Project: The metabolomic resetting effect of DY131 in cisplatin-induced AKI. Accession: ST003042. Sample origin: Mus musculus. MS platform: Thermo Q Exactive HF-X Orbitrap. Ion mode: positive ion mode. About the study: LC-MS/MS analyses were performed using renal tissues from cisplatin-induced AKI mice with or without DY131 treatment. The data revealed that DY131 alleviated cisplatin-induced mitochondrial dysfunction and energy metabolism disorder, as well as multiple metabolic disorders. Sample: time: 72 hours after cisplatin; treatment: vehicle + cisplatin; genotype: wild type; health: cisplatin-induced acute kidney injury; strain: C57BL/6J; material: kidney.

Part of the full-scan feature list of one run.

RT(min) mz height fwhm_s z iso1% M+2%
11.22 381.2 9.4e3 16 - - -
11.22 298.1 6.0e3 17 - - -
11.22 433.3 5.1e3 4 - - -
11.23 137.0 2.0e5 23 - - -
11.23 187.1 5.7e4 23 - - -
11.23 182.1 3.5e4 30 - - -
11.23 222.1 2.9e4 27 - - -
11.23 253.1 2.0e4 22 - - -
11.25 200.1 1.4e4 9 - - -
11.25 324.2 6.2e3 4 - - -
11.25 309.2 6.1e3 10 - - -
11.25 251.2 6.1e3 11 - - -
11.26 141.1 3.7e4 40 - - -
11.26 229.1 1.0e4 49 - - -
11.28 104.1 2.6e5 12 - - -
11.28 113.1 4.8e4 25 - - -
11.28 198.2 1.6e4 12 - - -
11.28 298.3 6.1e3 7 - - -
11.29 175.1 7.2e3 11 - - -
11.29 524.4 7.1e3 15 - - -
11.31 162.1 6.3e4 109 - - -
11.31 818.6 5.4e3 11 - - -
11.33 212.2 1.4e5 29 - - -
11.33 124.1 7.3e4 37 - - -
11.33 174.1 3.1e4 57 - - -
11.33 85.1 2.7e4 10 - - -
11.33 184.1 1.3e4 55 - - -
11.33 223.1 7.8e3 19 - - -
11.34 194.2 1.2e5 36 - - -
11.34 95.1 5.2e4 11 - - -
11.34 80.0 3.7e4 67 - - -
11.34 784.6 1.2e4 18 - - -
11.34 768.6 9.2e3 31 - - -
11.34 810.6 9.1e3 36 - - -
11.36 260.2 1.2e4 40 - - -
11.36 233.0 5.4e3 8 - - -
11.37 807.6 1.4e4 47 - - -
11.39 113.1 4.9e4 7 - - -
11.39 766.5 8.2e3 9 - - -
11.41 182.1 3.4e4 6 - - -
11.41 248.1 1.1e4 28 - - -
11.41 221.1 5.9e3 9 - - -
11.41 769.6 5.1e3 10 - - -
11.42 137.0 2.1e5 5 - - -
11.42 196.2 8.6e3 10 - - -
11.42 235.2 8.4e3 11 - - -
11.42 214.1 8.3e3 32 - - -
11.44 124.1 7.3e4 4 - - -
11.44 241.1 1.3e4 29 - - -
11.44 294.2 1.0e4 36 - - -
11.47 169.1 1.9e5 5 - - -
11.47 95.1 4.3e4 6 - - -
11.47 213.2 2.2e4 64 - - -
11.47 296.2 7.0e3 7 - - -
11.47 351.2 6.1e3 12 - - -
11.47 203.0 5.7e3 14 - - -
11.49 104.1 2.4e5 14 - - -
11.49 196.1 1.0e4 43 - - -
11.50 200.1 1.3e4 10 - - -
11.50 294.2 1.1e4 19 - - -
11.53 169.1 2.0e5 4 - - -
11.55 85.1 2.9e4 13 - - -
11.55 302.1 5.4e3 6 - - -
11.56 187.1 6.0e4 10 - - -
11.56 182.1 3.1e4 12 - - -
11.56 161.1 9.3e3 10 - - -
11.58 124.1 7.3e4 8 - - -
11.61 223.1 7.8e3 12 - - -
11.61 220.2 7.4e3 41 - - -
11.63 197.1 1.1e4 6 - - -
11.63 324.1 6.4e3 18 - - -
11.64 256.3 6.5e4 26 1 23 -
11.64 248.1 7.7e3 15 - - -
11.66 169.1 2.1e5 10 - - -
11.66 288.3 1.9e5 10 - - -
11.66 200.1 1.6e4 10 - - -
11.66 734.6 7.2e3 30 - - -
11.68 612.2 6.3e3 10 - - -
11.69 187.1 5.6e4 8 - - -
11.69 221.1 5.6e3 8 - - -
11.72 113.1 5.0e4 21 - - -
11.72 228.2 3.6e4 7 - - -
11.72 417.1 7.3e3 10 - - -
11.74 192.1 5.6e3 10 - - -
11.77 85.1 2.7e4 8 - - -
11.77 91.1 1.5e4 13 - - -
11.77 284.1 6.9e3 13 - - -
11.77 359.1 6.2e3 8 - - -
11.79 104.1 2.1e5 11 - - -
11.79 113.1 4.8e4 9 - - -
11.80 236.1 3.3e4 40 - - -
11.80 141.1 2.9e4 10 - - -
11.80 200.1 1.2e4 6 - - -
11.83 187.1 5.8e4 6 - - -
11.87 85.1 3.7e4 6 - - -
11.88 257.3 1.4e4 8 - - -
11.88 81.0 1.1e4 15 - - -
11.88 217.1 6.4e3 10 - - -
11.90 213.2 1.7e4 4 - - -
11.91 139.9 5.2e4 64 - - -
11.93 432.2 6.7e3 6 - - -
11.96 182.1 2.7e4 8 - - -
